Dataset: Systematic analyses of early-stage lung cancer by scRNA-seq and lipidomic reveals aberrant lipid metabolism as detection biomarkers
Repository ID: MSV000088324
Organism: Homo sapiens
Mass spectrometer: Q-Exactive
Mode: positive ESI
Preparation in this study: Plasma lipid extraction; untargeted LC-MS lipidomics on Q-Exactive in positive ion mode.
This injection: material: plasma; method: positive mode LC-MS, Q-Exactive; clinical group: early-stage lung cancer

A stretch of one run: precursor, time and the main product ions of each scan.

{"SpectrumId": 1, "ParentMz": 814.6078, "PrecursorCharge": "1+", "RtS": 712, "masses": [86.0972, 125.0002, 184.0737, 756.5542, 757.5538], "heights": [16, 8, 100, 16, 5]}

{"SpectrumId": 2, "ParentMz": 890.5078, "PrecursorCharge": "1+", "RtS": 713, "masses": [86.0972, 125.0003, 184.0738, 185.0777, 890.5154], "heights": [28, 15, 100, 6, 15]}

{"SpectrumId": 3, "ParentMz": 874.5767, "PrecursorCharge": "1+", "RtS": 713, "masses": [86.0972, 125.0005, 146.9821, 184.0738, 185.0770, 655.5276, 779.5275, 838.5890, 839.5912], "heights": [36, 12, 21, 100, 8, 21, 6, 16, 7]}

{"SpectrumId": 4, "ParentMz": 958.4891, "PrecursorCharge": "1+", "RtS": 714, "masses": [86.0972, 91.9323, 125.0005, 146.9822, 184.0738, 900.4468], "heights": [34, 13, 11, 7, 100, 14]}

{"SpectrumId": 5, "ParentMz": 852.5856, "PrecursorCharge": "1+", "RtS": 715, "masses": [86.0972, 125.0002, 184.0737, 784.5862, 816.6135], "heights": [17, 10, 100, 6, 4]}

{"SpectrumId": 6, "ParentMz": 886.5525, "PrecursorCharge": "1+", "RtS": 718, "masses": [86.0972, 125.0003, 184.0738, 828.5079, 886.5467], "heights": [20, 10, 100, 12, 6]}

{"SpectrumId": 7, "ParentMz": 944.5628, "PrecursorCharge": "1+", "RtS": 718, "masses": [86.0971, 91.9291, 125.0002, 146.9828, 184.0738, 686.5405], "heights": [24, 10, 12, 4, 100, 6]}

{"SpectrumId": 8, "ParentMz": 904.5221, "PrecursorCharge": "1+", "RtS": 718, "masses": [86.0973, 125.0002, 184.0738, 185.0776], "heights": [31, 13, 100, 6]}

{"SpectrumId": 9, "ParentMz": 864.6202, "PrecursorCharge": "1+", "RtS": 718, "masses": [86.0972, 125.0002, 184.0737, 806.5709, 807.5751], "heights": [18, 10, 100, 17, 6]}

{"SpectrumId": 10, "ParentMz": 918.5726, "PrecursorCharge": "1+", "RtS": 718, "masses": [86.0972, 125.0002, 184.0737, 918.5772], "heights": [19, 11, 100, 15]}

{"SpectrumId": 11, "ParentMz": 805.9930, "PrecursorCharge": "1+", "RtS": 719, "masses": [86.0972, 125.0002, 184.0737], "heights": [17, 11, 100]}

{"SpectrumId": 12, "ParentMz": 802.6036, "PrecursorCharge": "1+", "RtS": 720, "masses": [86.0972, 125.0002, 184.0738, 744.5546], "heights": [14, 8, 100, 13]}

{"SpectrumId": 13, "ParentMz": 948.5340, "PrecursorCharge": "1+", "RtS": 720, "masses": [86.0972, 91.9286, 125.0002, 184.0738, 185.0773, 948.5225], "heights": [26, 4, 13, 100, 6, 9]}

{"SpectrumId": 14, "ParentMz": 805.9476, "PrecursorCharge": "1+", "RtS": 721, "masses": [86.0972, 125.0002, 184.0737], "heights": [20, 11, 100]}

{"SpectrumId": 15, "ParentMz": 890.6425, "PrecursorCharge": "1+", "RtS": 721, "masses": [86.0971, 125.0002, 184.0737, 185.0772, 832.5934], "heights": [22, 11, 100, 5, 9]}

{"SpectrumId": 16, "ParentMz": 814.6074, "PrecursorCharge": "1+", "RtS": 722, "masses": [86.0971, 91.9329, 125.0001, 184.0737, 185.0774, 756.5541, 757.5541], "heights": [16, 8, 8, 100, 5, 11, 5]}

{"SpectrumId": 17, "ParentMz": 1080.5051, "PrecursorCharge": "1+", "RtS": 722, "masses": [86.0971, 125.0002, 184.0738, 185.0770, 1080.5044], "heights": [28, 15, 100, 7, 30]}

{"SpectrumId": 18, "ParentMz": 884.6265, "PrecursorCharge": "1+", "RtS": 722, "masses": [86.0972, 125.0002, 184.0737, 826.5731, 827.5770], "heights": [16, 10, 100, 17, 6]}

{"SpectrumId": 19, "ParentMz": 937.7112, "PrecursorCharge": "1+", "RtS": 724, "masses": [86.0972, 91.9325, 125.0000, 132.9056, 184.0737, 806.5690, 807.5710], "heights": [21, 7, 13, 7, 100, 21, 7]}

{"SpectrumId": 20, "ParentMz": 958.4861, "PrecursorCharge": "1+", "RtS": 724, "masses": [86.0971, 91.9320, 125.0005, 184.0737, 185.0772, 900.4387], "heights": [27, 5, 15, 100, 7, 15]}

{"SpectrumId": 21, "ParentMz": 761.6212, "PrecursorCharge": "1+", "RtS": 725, "masses": [86.0971, 125.0003, 184.0738, 703.5753], "heights": [13, 7, 100, 10]}

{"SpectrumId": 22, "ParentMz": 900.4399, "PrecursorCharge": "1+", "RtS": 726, "masses": [86.0972, 125.0003, 184.0737, 185.0777, 900.4433], "heights": [23, 12, 100, 5, 9]}

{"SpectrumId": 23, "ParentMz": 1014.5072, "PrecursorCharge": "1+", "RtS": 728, "masses": [86.0972, 125.0002, 184.0738, 185.0772, 1014.5131], "heights": [21, 13, 100, 5, 11]}

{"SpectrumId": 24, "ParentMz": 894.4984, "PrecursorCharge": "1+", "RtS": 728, "masses": [86.0972, 125.0002, 184.0737, 185.0776, 894.4933], "heights": [21, 15, 100, 8, 9]}

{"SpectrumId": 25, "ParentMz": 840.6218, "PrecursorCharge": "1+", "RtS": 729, "masses": [86.0972, 125.0002, 184.0738, 782.5709], "heights": [17, 8, 100, 12]}

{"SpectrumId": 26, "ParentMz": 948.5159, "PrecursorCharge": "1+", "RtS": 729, "masses": [86.0972, 125.0002, 184.0737, 185.0773, 948.5280], "heights": [21, 12, 100, 6, 6]}

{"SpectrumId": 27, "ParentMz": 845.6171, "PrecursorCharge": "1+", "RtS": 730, "masses": [86.0973, 91.9276, 91.9338, 125.0001, 162.9560, 184.0737, 198.0894, 252.2692, 264.2689, 265.2717], "heights": [40, 8, 16, 6, 4, 100, 24, 6, 86, 23]}

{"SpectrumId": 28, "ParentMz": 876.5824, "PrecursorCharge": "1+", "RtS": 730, "masses": [86.0972, 125.0004, 184.0738], "heights": [20, 11, 100]}

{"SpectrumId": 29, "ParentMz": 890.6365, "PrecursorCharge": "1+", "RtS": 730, "masses": [86.0972, 125.0002, 184.0737, 832.5891, 833.5909], "heights": [19, 10, 100, 13, 5]}

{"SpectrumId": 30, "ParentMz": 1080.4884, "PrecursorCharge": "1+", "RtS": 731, "masses": [86.0972, 91.9306, 98.9847, 125.0003, 184.0738, 185.0769, 1080.5017], "heights": [24, 10, 5, 16, 100, 5, 25]}

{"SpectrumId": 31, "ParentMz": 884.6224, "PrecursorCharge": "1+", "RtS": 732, "masses": [86.0972, 125.0002, 184.0737, 826.5737, 827.5760], "heights": [16, 9, 100, 19, 6]}

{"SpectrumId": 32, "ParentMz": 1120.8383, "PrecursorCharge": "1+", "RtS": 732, "masses": [86.0972, 91.9310, 184.0737, 291.2333, 311.2950, 312.2982, 1120.8446], "heights": [10, 28, 24, 4, 100, 15, 55]}

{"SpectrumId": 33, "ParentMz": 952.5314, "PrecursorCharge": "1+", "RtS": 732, "masses": [86.0972, 125.0003, 184.0738, 185.0775, 952.5391], "heights": [21, 12, 100, 7, 8]}

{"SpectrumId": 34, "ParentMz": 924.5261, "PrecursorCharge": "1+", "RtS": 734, "masses": [86.0971, 125.0002, 184.0737, 185.0771, 924.5262], "heights": [19, 13, 100, 6, 11]}

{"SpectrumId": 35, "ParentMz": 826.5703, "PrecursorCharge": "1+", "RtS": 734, "masses": [86.0972, 125.0002, 184.0737, 826.5739], "heights": [19, 11, 100, 11]}

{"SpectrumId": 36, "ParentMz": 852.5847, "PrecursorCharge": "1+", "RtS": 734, "masses": [86.0972, 125.0002, 184.0737, 852.5917], "heights": [18, 10, 100, 6]}

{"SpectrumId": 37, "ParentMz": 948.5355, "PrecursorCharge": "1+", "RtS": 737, "masses": [86.0972, 125.0002, 184.0738, 185.0771, 948.5341], "heights": [22, 13, 100, 5, 10]}

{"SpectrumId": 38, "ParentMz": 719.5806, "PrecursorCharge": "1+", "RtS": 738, "masses": [86.0972, 91.9309, 125.0003, 184.0739], "heights": [17, 9, 10, 100]}

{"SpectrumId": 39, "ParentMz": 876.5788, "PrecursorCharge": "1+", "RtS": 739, "masses": [86.0972, 125.0003, 184.0738, 876.5834], "heights": [17, 11, 100, 5]}

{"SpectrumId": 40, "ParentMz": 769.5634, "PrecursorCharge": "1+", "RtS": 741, "masses": [86.0972, 125.0002, 184.0737], "heights": [18, 11, 100]}

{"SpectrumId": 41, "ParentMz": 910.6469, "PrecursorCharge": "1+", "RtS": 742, "masses": [86.0972, 91.9295, 125.0001, 184.0738, 852.5897, 853.5928], "heights": [18, 5, 11, 100, 20, 6]}

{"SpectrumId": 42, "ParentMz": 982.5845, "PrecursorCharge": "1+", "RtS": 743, "masses": [86.0972, 91.9301, 125.0004, 184.0739, 185.0775, 924.5236, 925.5201], "heights": [19, 7, 13, 100, 5, 17, 6]}

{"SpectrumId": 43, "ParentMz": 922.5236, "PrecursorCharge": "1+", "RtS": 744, "masses": [86.0972, 125.0002, 184.0737, 922.5272], "heights": [19, 12, 100, 13]}

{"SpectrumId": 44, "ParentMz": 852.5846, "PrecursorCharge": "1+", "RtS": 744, "masses": [86.0972, 125.0003, 184.0737, 852.5901], "heights": [19, 10, 100, 9]}

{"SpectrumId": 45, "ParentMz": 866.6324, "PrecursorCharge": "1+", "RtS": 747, "masses": [86.0972, 125.0002, 184.0738, 808.5863, 809.5835], "heights": [17, 9, 100, 12, 4]}

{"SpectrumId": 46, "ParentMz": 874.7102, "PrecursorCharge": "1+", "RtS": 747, "masses": [86.0972, 125.0002, 184.0737, 185.0770, 758.5698, 759.5697], "heights": [16, 10, 100, 5, 15, 6]}

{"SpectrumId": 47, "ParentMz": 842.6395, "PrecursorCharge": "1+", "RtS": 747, "masses": [86.0972, 125.0002, 184.0736, 185.0773, 784.5861, 785.5904], "heights": [19, 9, 100, 4, 12, 4]}

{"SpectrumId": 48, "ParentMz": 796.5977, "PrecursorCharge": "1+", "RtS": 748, "masses": [86.0972, 125.0001, 184.0737], "heights": [20, 10, 100]}

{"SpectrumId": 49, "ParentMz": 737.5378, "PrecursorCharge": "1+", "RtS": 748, "masses": [86.0972, 104.1077, 125.0001, 184.0737, 554.4704, 737.5366], "heights": [16, 4, 8, 100, 14, 7]}

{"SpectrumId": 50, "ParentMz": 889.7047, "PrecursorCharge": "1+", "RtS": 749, "masses": [86.0971, 125.0004, 184.0737, 629.5511, 758.5720, 759.5702], "heights": [15, 9, 100, 4, 12, 6]}

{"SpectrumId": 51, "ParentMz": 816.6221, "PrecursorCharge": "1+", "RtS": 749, "masses": [86.0971, 125.0002, 184.0737, 758.5703, 759.5751], "heights": [15, 7, 100, 16, 5]}

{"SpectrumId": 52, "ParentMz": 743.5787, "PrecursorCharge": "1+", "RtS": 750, "masses": [86.0972, 91.9298, 95.0862, 125.0003, 184.0738, 185.0772, 313.2745, 314.2780, 601.5103, 743.5694], "heights": [16, 7, 4, 9, 100, 5, 6, 4, 11, 5]}

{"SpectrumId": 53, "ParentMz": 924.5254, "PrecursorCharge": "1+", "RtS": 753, "masses": [86.0972, 125.0002, 184.0737, 185.0773, 924.5261], "heights": [20, 12, 100, 6, 12]}

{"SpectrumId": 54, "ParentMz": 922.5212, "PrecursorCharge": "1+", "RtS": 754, "masses": [86.0972, 125.0002, 184.0737, 922.5262], "heights": [19, 12, 100, 13]}

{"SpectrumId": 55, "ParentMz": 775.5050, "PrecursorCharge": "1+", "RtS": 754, "masses": [86.0972, 125.0002, 184.0737, 185.0771, 385.2742], "heights": [19, 11, 100, 8, 5]}

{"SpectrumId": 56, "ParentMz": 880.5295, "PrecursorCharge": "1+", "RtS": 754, "masses": [86.0971, 125.0003, 184.0737, 185.0773, 880.5331], "heights": [18, 12, 100, 6, 5]}

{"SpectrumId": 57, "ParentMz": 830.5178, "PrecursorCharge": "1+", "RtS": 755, "masses": [86.0971, 125.0002, 184.0736, 830.5244], "heights": [20, 11, 100, 10]}

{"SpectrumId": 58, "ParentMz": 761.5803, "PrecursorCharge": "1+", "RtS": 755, "masses": [60.0816, 86.0971, 87.1004, 125.0002, 184.0736, 185.0772, 186.0780, 761.5801], "heights": [4, 21, 5, 12, 100, 28, 15, 4]}

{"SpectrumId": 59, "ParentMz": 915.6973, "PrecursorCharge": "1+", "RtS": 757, "masses": [86.0971, 125.0002, 184.0737, 185.0772, 784.5886, 785.5923], "heights": [19, 10, 100, 5, 15, 5]}

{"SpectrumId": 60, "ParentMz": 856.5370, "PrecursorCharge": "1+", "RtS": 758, "masses": [86.0972, 125.0002, 184.0737, 185.0773, 856.5348], "heights": [19, 11, 100, 6, 5]}

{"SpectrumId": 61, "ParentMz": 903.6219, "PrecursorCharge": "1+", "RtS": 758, "masses": [86.0972, 125.0002, 184.0737], "heights": [22, 12, 100]}

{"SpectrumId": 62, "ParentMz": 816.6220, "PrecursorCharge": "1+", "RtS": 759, "masses": [86.0972, 125.0002, 184.0737, 758.5709, 759.5747], "heights": [15, 9, 100, 15, 5]}

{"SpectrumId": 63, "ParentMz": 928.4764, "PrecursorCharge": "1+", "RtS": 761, "masses": [86.0972, 125.0002, 184.0738, 185.0774, 928.4752], "heights": [23, 12, 100, 6, 10]}

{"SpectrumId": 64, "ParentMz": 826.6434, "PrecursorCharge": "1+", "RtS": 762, "masses": [86.0972, 125.0003, 184.0737, 768.5914, 769.5943], "heights": [16, 8, 100, 13, 4]}

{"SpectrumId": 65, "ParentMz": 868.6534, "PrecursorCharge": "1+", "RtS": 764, "masses": [86.0972, 125.0002, 184.0738, 185.0776, 810.6019, 811.6034], "heights": [17, 9, 100, 4, 15, 5]}

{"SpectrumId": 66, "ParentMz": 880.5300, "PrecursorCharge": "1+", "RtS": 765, "masses": [86.0972, 125.0002, 146.9820, 184.0737, 185.0770, 880.5178], "heights": [21, 12, 5, 100, 5, 6]}

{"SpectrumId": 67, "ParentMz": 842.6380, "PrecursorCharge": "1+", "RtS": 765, "masses": [86.0972, 125.0003, 184.0738, 784.5862, 785.5895], "heights": [16, 9, 100, 15, 5]}

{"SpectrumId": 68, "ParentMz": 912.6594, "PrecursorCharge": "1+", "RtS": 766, "masses": [86.0971, 125.0002, 184.0737, 185.0771, 854.6050, 855.6031], "heights": [17, 10, 100, 5, 17, 6]}

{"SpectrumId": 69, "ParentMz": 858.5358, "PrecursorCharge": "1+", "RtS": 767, "masses": [86.0972, 125.0003, 146.9820, 184.0738, 185.0773, 858.5466], "heights": [22, 10, 8, 100, 9, 8]}

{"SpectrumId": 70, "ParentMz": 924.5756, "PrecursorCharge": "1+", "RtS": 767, "masses": [86.0972, 125.0002, 146.9821, 184.0737, 185.0771, 673.5173, 674.5248, 797.5165, 856.5847, 857.5867], "heights": [38, 11, 31, 100, 6, 20, 8, 6, 48, 19]}

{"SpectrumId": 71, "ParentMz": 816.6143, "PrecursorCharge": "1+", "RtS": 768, "masses": [69.0707, 86.0971, 125.0001, 146.9821, 184.0736, 757.5160, 758.5721, 759.5744], "heights": [4, 23, 8, 9, 100, 4, 16, 5]}

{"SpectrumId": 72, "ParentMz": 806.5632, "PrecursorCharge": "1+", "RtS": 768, "masses": [86.0972, 125.0002, 146.9820, 184.0737, 806.5697], "heights": [28, 10, 13, 100, 15]}

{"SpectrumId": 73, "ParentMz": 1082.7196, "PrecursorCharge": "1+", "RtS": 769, "masses": [88.1128, 89.1163, 184.0742, 341.3050, 742.4225, 1082.7250], "heights": [100, 4, 9, 4, 5, 19]}

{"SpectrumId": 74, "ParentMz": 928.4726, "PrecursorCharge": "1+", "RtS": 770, "masses": [86.0972, 125.0003, 184.0737, 185.0771, 928.4747], "heights": [22, 12, 100, 6, 10]}

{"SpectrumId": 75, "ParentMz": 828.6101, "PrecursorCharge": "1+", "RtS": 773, "masses": [86.0972, 125.0002, 184.0738, 185.0776, 828.6128], "heights": [19, 10, 100, 4, 5]}

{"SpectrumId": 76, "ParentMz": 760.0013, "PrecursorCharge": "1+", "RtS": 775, "masses": [86.0972, 125.0002, 184.0737], "heights": [15, 8, 100]}

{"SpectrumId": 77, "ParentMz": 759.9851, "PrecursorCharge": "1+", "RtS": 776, "masses": [86.0972, 125.0002, 184.0737], "heights": [16, 9, 100]}

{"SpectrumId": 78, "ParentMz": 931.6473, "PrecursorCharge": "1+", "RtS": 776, "masses": [86.0972, 91.9335, 125.0002, 184.0738, 185.0773], "heights": [21, 5, 11, 100, 4]}

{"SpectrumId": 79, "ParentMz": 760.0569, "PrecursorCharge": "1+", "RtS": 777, "masses": [86.0972, 125.0002, 184.0737], "heights": [16, 9, 100]}

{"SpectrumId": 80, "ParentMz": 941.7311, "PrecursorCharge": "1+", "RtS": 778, "masses": [86.0971, 91.9325, 125.0003, 184.0737, 810.6031], "heights": [21, 8, 11, 100, 27]}

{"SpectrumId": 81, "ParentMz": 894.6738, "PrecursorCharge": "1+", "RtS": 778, "masses": [86.0972, 91.9311, 125.0002, 184.0737, 185.0775, 836.6165, 837.6154], "heights": [21, 5, 12, 100, 5, 13, 4]}

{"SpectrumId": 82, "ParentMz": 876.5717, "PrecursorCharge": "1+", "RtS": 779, "masses": [71.0738, 86.0971, 125.0001, 146.9818, 184.0737, 603.5334, 625.5149, 760.5807, 808.5856, 809.5746], "heights": [5, 32, 13, 39, 100, 10, 15, 12, 40, 13]}

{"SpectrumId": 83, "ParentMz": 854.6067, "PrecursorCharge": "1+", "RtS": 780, "masses": [86.0971, 91.9330, 125.0002, 184.0737, 854.6104], "heights": [20, 4, 11, 100, 7]}

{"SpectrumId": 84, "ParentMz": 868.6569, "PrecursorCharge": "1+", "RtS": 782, "masses": [86.0972, 125.0002, 184.0738, 810.6021, 811.6052], "heights": [17, 10, 100, 16, 4]}

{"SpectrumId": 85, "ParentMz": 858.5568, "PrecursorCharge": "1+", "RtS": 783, "masses": [86.0973, 125.0002, 184.0738, 185.0775, 858.5549], "heights": [20, 10, 100, 4, 7]}

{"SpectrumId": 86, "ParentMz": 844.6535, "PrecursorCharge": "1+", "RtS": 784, "masses": [86.0972, 125.0003, 184.0737, 786.6022, 787.6031], "heights": [17, 8, 100, 15, 5]}

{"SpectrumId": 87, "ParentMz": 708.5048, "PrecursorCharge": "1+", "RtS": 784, "masses": [327.0797, 383.1422, 439.2029, 495.2669, 496.2705, 551.3286, 607.3914, 663.4556, 664.4600, 708.5114], "heights": [33, 45, 48, 100, 20, 39, 30, 70, 23, 20]}

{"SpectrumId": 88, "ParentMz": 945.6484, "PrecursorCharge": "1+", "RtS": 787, "masses": [86.0972, 125.0003, 184.0738], "heights": [19, 11, 100]}

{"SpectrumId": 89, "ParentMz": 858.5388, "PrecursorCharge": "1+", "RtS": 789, "masses": [86.0971, 125.0002, 146.9821, 184.0737], "heights": [23, 10, 6, 100]}

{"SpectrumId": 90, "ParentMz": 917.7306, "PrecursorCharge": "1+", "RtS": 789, "masses": [86.0972, 104.1075, 125.0003, 184.0738, 786.6017, 787.6078, 860.5450], "heights": [21, 4, 10, 100, 12, 4, 4]}

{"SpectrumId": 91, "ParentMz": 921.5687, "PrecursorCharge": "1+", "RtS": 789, "masses": [86.0971, 91.9296, 125.0003, 184.0737], "heights": [20, 6, 12, 100]}

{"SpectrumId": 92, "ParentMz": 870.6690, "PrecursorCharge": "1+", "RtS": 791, "masses": [86.0972, 125.0003, 184.0737, 812.6176, 813.6215], "heights": [15, 8, 100, 19, 7]}

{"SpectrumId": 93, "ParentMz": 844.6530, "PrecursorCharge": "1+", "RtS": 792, "masses": [86.0972, 125.0003, 184.0737, 786.6021, 787.6046], "heights": [15, 7, 100, 14, 5]}

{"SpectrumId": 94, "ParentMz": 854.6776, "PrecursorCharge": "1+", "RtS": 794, "masses": [86.0972, 125.0002, 184.0737, 796.6223], "heights": [18, 9, 100, 11]}

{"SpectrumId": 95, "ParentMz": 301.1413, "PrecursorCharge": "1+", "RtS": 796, "masses": [91.9330, 102.0922, 106.0658, 108.9198, 117.0223, 121.0516, 159.1493, 225.7794, 301.1423], "heights": [14, 14, 19, 3, 4, 3, 3, 3, 100]}

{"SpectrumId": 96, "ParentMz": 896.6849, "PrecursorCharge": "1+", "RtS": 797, "masses": [86.0972, 125.0002, 184.0737, 185.0772, 838.6336, 839.6372], "heights": [18, 10, 100, 5, 14, 6]}

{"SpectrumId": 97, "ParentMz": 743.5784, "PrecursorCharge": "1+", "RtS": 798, "masses": [71.0864, 86.0972, 125.0003, 146.9821, 184.0738, 603.5358, 743.5771], "heights": [5, 20, 9, 4, 100, 5, 5]}

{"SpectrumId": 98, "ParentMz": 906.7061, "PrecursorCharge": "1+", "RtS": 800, "masses": [86.0972, 125.0002, 184.0738, 848.6535, 849.6599], "heights": [19, 9, 100, 13, 5]}

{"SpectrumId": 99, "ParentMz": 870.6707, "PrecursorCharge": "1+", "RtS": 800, "masses": [86.0972, 125.0003, 184.0738, 812.6175, 813.6201], "heights": [17, 9, 100, 15, 5]}

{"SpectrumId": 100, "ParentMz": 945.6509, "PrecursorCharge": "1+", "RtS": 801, "masses": [86.0972, 125.0002, 146.9823, 184.0738, 262.2533, 263.2568, 602.5885, 603.5948, 809.5842, 945.6649], "heights": [24, 10, 9, 100, 28, 8, 8, 6, 4, 8]}

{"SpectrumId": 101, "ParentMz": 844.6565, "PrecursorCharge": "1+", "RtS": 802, "masses": [86.0971, 125.0002, 184.0736, 786.6019, 787.6053], "heights": [16, 7, 100, 15, 6]}

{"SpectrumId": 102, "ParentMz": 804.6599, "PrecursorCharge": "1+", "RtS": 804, "masses": [86.0972, 125.0002, 184.0737, 746.6066, 747.6101], "heights": [16, 8, 100, 14, 5]}

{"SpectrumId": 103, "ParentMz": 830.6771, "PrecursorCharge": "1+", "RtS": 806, "masses": [86.0972, 125.0002, 184.0737, 185.0770, 772.6230, 773.6276], "heights": [17, 9, 100, 4, 12, 4]}

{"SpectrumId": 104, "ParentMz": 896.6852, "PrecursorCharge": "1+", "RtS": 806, "masses": [86.0972, 125.0002, 184.0737, 185.0775, 838.6336, 839.6372], "heights": [19, 9, 100, 5, 13, 6]}

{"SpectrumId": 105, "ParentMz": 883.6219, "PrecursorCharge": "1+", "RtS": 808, "masses": [86.0972, 125.0003, 184.0738], "heights": [17, 10, 100]}

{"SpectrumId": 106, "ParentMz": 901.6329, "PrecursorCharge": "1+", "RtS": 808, "masses": [86.0971, 91.9317, 125.0003, 146.9819, 184.0737, 650.5856, 651.5871, 774.5800, 833.6505, 834.6564], "heights": [40, 12, 11, 19, 100, 41, 11, 9, 46, 18]}

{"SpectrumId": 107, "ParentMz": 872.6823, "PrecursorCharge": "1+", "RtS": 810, "masses": [86.0972, 125.0002, 184.0737, 185.0772, 814.6326, 815.6372], "heights": [17, 9, 100, 6, 12, 4]}

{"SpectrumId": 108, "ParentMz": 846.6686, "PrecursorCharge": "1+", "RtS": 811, "masses": [86.0972, 125.0002, 184.0737, 185.0773, 788.6178, 789.6204], "heights": [14, 8, 100, 4, 16, 4]}

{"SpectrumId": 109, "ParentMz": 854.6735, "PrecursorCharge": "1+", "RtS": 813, "masses": [86.0972, 125.0002, 184.0738, 796.6225, 797.6306], "heights": [16, 8, 100, 10, 5]}

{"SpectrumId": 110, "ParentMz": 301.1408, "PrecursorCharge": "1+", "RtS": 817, "masses": [91.9319, 106.0658, 163.0803, 290.8643, 301.1421], "heights": [4, 15, 3, 3, 100]}

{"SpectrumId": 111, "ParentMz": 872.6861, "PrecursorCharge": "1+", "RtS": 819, "masses": [86.0972, 125.0002, 184.0738, 185.0774, 814.6324, 815.6385], "heights": [17, 7, 100, 5, 12, 5]}

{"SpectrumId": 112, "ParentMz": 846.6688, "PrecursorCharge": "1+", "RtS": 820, "masses": [86.0972, 125.0002, 184.0737, 185.0772, 788.6175], "heights": [17, 8, 100, 5, 13]}

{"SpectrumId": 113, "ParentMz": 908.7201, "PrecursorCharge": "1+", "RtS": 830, "masses": [86.0972, 91.9297, 125.0002, 184.0737, 185.0777, 850.6689, 851.6727], "heights": [18, 5, 10, 100, 6, 16, 7]}

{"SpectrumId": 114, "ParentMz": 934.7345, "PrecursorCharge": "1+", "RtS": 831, "masses": [86.0972, 125.0002, 184.0737, 876.6859, 877.6909, 917.5870], "heights": [19, 11, 100, 13, 5, 5]}

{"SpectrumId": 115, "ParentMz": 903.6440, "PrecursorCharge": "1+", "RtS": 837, "masses": [86.0972, 125.0003, 146.9820, 184.0738, 185.0777, 652.6011, 653.6048, 776.5947, 835.6682, 836.6706], "heights": [42, 12, 18, 100, 7, 48, 16, 13, 56, 21]}

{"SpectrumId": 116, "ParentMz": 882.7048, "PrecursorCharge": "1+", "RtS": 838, "masses": [86.0972, 91.9291, 125.0003, 184.0738, 824.6547, 825.6624], "heights": [17, 4, 8, 100, 15, 5]}

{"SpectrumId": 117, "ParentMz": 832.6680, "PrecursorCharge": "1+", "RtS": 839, "masses": [59.0613, 86.0972, 91.9317, 125.0003, 146.9819, 184.0737, 185.0770, 774.6404, 832.6699], "heights": [4, 26, 7, 9, 10, 100, 6, 6, 49]}

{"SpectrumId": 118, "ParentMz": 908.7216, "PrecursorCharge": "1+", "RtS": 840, "masses": [86.0972, 91.9309, 125.0002, 184.0738, 185.0777, 850.6694, 851.6728], "heights": [18, 6, 11, 100, 4, 19, 7]}
